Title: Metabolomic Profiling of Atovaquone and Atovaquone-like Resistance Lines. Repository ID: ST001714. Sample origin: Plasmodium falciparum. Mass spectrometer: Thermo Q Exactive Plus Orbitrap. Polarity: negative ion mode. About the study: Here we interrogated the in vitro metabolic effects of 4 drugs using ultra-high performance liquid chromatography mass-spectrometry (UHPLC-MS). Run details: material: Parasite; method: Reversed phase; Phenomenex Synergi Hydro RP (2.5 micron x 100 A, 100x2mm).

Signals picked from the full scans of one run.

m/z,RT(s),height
205.043,847,7.9e4
232.104,847,6.0e4
230.064,847,5.8e4
249.134,847,5.6e4
297.083,847,5.3e4
203.110,847,4.7e4
323.148,848,3.1e5
255.121,848,2.6e5
303.076,848,2.4e5
271.116,848,2.2e5
203.046,848,2.2e5
454.315,848,1.6e5
245.120,848,1.6e5
241.075,848,1.6e5
188.097,848,1.3e5
250.115,848,1.2e5
113.061,848,1.2e5
329.083,848,7.6e4
340.213,848,7.3e4
337.124,848,7.3e4
299.167,848,6.6e4
481.239,848,6.5e4
181.064,848,6.4e4
389.150,848,5.5e4
190.093,848,5.3e4
391.096,848,5.3e4
308.171,848,5.1e4
370.224,848,4.6e4
432.333,848,2.7e5
374.255,848,1.6e5
341.158,848,1.5e5
322.215,848,1.1e5
207.104,848,8.0e4
441.333,848,7.4e4
385.079,848,7.1e4
392.264,848,6.5e4
280.155,848,4.7e4
255.085,849,2.7e5
372.239,849,9.2e4
295.077,849,8.6e4
348.256,849,8.2e4
573.485,849,5.2e4
378.250,849,5.0e4
348.203,849,5.0e4
257.064,849,4.9e4
320.208,849,4.4e4
382.227,849,9.6e4
279.106,849,8.3e4
445.365,849,6.1e4
331.216,851,1.3e5
244.119,851,1.2e5
140.035,852,5.5e4
311.111,852,4.5e4
295.239,852,4.4e4
245.150,852,6.6e4
225.038,853,1.8e5
383.292,853,4.8e4
229.164,853,4.5e4
326.234,854,7.2e4
199.061,855,2.7e5
197.082,855,2.2e5
305.237,855,7.7e4
243.010,855,7.0e4
271.203,855,5.4e4
300.145,855,5.0e4
333.213,855,4.5e4
262.121,855,9.0e4
409.041,855,4.8e4
364.162,856,1.3e5
229.200,856,5.8e4
348.167,856,5.3e4
157.050,857,2.9e5
215.093,857,1.2e5
240.085,857,8.6e4
233.159,857,5.4e4
112.937,857,5.3e4
268.132,858,4.9e4
245.139,858,4.6e4
354.117,859,9.6e4
298.202,859,7.6e4
161.045,859,7.1e4
300.218,859,1.3e5
179.082,859,6.1e4
141.056,860,2.9e5
233.103,860,2.6e5
200.093,860,2.1e5
184.098,860,2.0e5
229.108,860,1.1e5
311.270,860,6.5e4
167.108,860,6.1e4
166.087,860,5.8e4
277.192,860,5.7e4
387.323,860,5.6e4
223.145,860,5.6e4
188.129,860,5.3e4
188.982,860,5.1e4
300.182,862,2.8e5
286.166,862,2.0e5
240.160,862,1.1e5
276.137,862,5.9e4
147.047,862,4.7e4
168.103,863,2.9e5
174.077,863,9.4e4
369.276,863,8.1e4
179.035,863,6.6e4
205.072,863,2.2e5
230.103,863,6.2e4
256.228,863,5.2e4
369.157,863,4.6e4
219.087,864,1.1e5
387.026,864,5.3e4
282.207,865,2.0e5
238.078,865,6.7e4
284.114,865,4.7e4
261.096,866,9.3e4
211.059,866,1.7e5
222.113,866,1.0e5
251.059,866,5.5e4
301.166,866,5.3e4
260.099,866,5.2e4
401.338,867,3.0e5
226.108,867,1.8e5
314.234,867,1.6e5
377.294,867,1.4e5
198.150,867,1.2e5
314.197,867,1.1e5
357.240,867,1.1e5
297.218,867,8.0e4
253.069,867,5.6e4
272.223,868,1.9e5
195.064,868,1.3e5
354.229,868,6.0e4
254.101,868,5.6e4
206.119,868,5.6e4
265.106,868,4.9e4
284.150,868,1.2e5
328.213,868,4.7e4
280.132,869,2.2e5
244.111,869,9.2e4
330.192,869,9.0e4
274.130,869,7.1e4
282.129,869,6.2e4
304.177,869,2.6e5
243.171,869,2.3e5
390.250,869,1.7e5
288.145,869,1.7e5
303.164,869,8.8e4
255.171,869,6.0e4
280.113,869,5.5e4
280.192,869,4.4e4
278.116,871,1.6e5
217.072,871,2.5e5
344.208,871,1.3e5
301.213,871,9.8e4
222.150,871,5.6e4
369.156,871,5.0e4
372.256,871,4.4e4
141.056,872,2.5e5
329.281,872,1.6e5
269.088,872,8.1e4
151.088,872,8.1e4
236.129,872,5.6e4
221.129,872,5.4e4
273.182,872,5.2e4
330.265,872,4.9e4
348.203,872,4.8e4
183.064,872,1.3e5
256.155,872,8.2e4
270.135,873,1.4e5
194.118,873,1.3e5
271.155,873,6.7e4
246.098,873,4.7e4
256.192,873,4.5e4
187.061,874,1.9e5
275.150,874,8.1e4
253.192,874,6.1e4
203.033,875,2.7e5
289.166,875,2.3e5
210.077,875,1.3e5
185.129,875,8.2e4
443.349,875,7.5e4
350.197,875,5.9e4
317.253,875,5.9e4
252.088,875,4.9e4
296.223,875,4.5e4
258.135,875,2.6e5
180.103,875,1.8e5
188.093,875,1.4e5
341.245,875,1.2e5
343.297,875,9.8e4
257.187,875,8.7e4
229.156,875,8.0e4
236.087,875,5.8e4
214.072,875,5.5e4
238.145,875,5.3e4
368.242,876,2.2e5
234.090,876,1.8e5
303.121,876,1.5e5
201.124,876,1.0e5
183.066,876,9.1e4
269.101,876,7.2e4
159.082,876,1.4e5
396.273,876,9.5e4
167.119,876,5.9e4
247.082,876,4.5e4
159.088,877,9.1e4
138.020,878,1.3e5
389.255,878,9.7e4
322.215,878,7.3e4
159.075,878,5.8e4
348.256,878,5.0e4
285.132,878,2.5e5
332.208,878,1.8e5
246.120,878,1.3e5
400.270,878,8.0e4
503.406,878,6.1e4
351.140,878,5.3e4
416.229,878,4.7e4
219.058,879,1.8e5
515.406,879,1.3e5
360.239,879,1.2e5
271.116,879,1.1e5
346.224,879,9.1e4
263.150,879,7.1e4
123.120,879,6.7e4
311.099,879,6.5e4
369.189,879,6.0e4
263.087,879,5.3e4
444.333,879,4.9e4
457.365,879,4.8e4
373.271,879,4.7e4
257.120,879,4.5e4
468.330,879,2.5e5
221.120,879,2.5e5
159.125,879,2.4e5
247.116,879,2.4e5
264.131,879,2.3e5
333.192,879,2.0e5
213.111,879,1.6e5
392.265,879,1.1e5
283.116,879,8.8e4
345.209,879,7.7e4
159.130,879,7.4e4
334.224,879,6.8e4
328.062,879,6.7e4
206.108,879,5.1e4
183.102,880,2.6e5
158.817,880,1.0e5
399.095,880,1.0e5
405.112,880,7.7e4
362.218,880,7.2e4
223.116,880,6.6e4
418.245,880,6.2e4
430.244,880,6.0e4
288.246,880,5.4e4
260.139,880,5.3e4
485.359,880,5.3e4
401.302,880,5.0e4
299.097,880,5.0e4
195.079,880,2.8e5
417.181,880,1.5e5
517.269,880,1.4e5
343.098,880,1.1e5
335.207,880,1.1e5
347.208,880,9.7e4
197.076,880,9.3e4
279.052,880,8.4e4
405.269,880,7.9e4
134.361,880,6.6e4
251.150,880,4.7e4
249.112,880,4.5e4
202.113,881,3.0e5
423.198,881,2.4e5
535.242,881,1.9e5
501.427,881,1.3e5
311.147,881,1.2e5
113.097,881,1.1e5
253.075,881,1.0e5
361.235,881,9.5e4
421.182,881,8.7e4
362.255,881,8.7e4
521.270,881,8.6e4
335.065,881,8.6e4
328.177,881,8.5e4
123.120,881,8.5e4
217.125,881,8.3e4
153.278,881,8.2e4
400.234,881,8.2e4
275.044,881,8.1e4
322.187,881,8.1e4
185.099,881,7.7e4
362.236,881,7.7e4
220.124,881,7.6e4
225.161,881,7.4e4
159.388,881,7.1e4
243.085,881,6.3e4
313.036,881,6.1e4
164.035,881,6.0e4
499.184,881,6.0e4
432.260,881,5.6e4
420.260,881,5.6e4
409.182,881,5.5e4
357.168,881,5.5e4
573.484,881,5.3e4
333.211,881,5.2e4
399.153,881,4.5e4
326.202,882,2.8e5
316.213,882,2.3e5
244.080,882,1.5e5
204.109,882,1.4e5
445.365,882,1.1e5
258.139,882,1.0e5
315.076,882,8.2e4
279.061,882,7.7e4
385.271,882,7.4e4
435.153,882,7.4e4
419.276,882,5.3e4
225.074,882,1.3e5
257.080,882,1.0e5
387.258,882,9.8e4
321.093,882,8.6e4
457.328,882,6.0e4
414.250,882,5.1e4
159.076,883,1.0e5
356.208,883,6.2e4
277.129,883,4.7e4
331.176,883,4.6e4
169.062,883,2.2e5
139.076,883,1.4e5
284.114,883,8.9e4
257.086,883,4.8e4
219.104,884,7.8e4
219.124,884,6.9e4
214.145,886,2.0e5
258.098,886,9.5e4
112.085,886,5.3e4
316.184,886,6.7e4
261.095,886,5.0e4
302.234,886,4.7e4
237.074,887,2.4e5
354.192,887,1.1e5
416.265,887,6.7e4
242.212,887,2.7e5
253.144,887,2.6e5
191.092,887,1.9e5
159.082,887,1.7e5
159.124,887,1.7e5
260.106,887,1.2e5
459.344,887,1.1e5
359.255,887,9.3e4
399.250,887,6.9e4
321.232,887,6.2e4
386.218,887,5.6e4
290.189,887,5.6e4
213.113,887,5.3e4
398.218,887,4.8e4
267.137,887,4.5e4
186.077,888,1.7e5
126.056,889,9.0e4
370.223,889,7.2e4
323.148,889,5.6e4
325.163,889,5.5e4
301.166,890,8.0e4
204.103,890,4.6e4
389.266,890,1.0e5
241.075,890,6.0e4
125.024,890,5.8e4
313.163,891,1.8e5
251.111,891,1.7e5
213.074,891,1.2e5
189.094,891,1.0e5
304.213,891,8.8e4
313.183,891,7.3e4
203.046,891,6.9e4
308.171,891,5.7e4
191.090,891,7.3e4
445.328,891,6.4e4
303.181,891,4.6e4
231.087,892,8.4e4
250.115,892,8.1e4
432.333,892,4.7e4
431.349,892,4.5e4
153.092,893,1.0e5
159.117,893,8.1e4
145.099,893,6.9e4
145.074,893,5.6e4
197.082,894,3.0e5
166.087,894,1.2e5
159.124,894,9.9e4
312.182,894,5.1e4
167.071,894,2.1e5
184.134,894,8.8e4
312.143,894,7.5e4
373.234,894,5.0e4
302.056,894,5.0e4
326.158,895,1.1e5
116.072,895,9.3e4
311.122,895,6.1e4
319.176,895,5.9e4
152.072,896,1.2e5
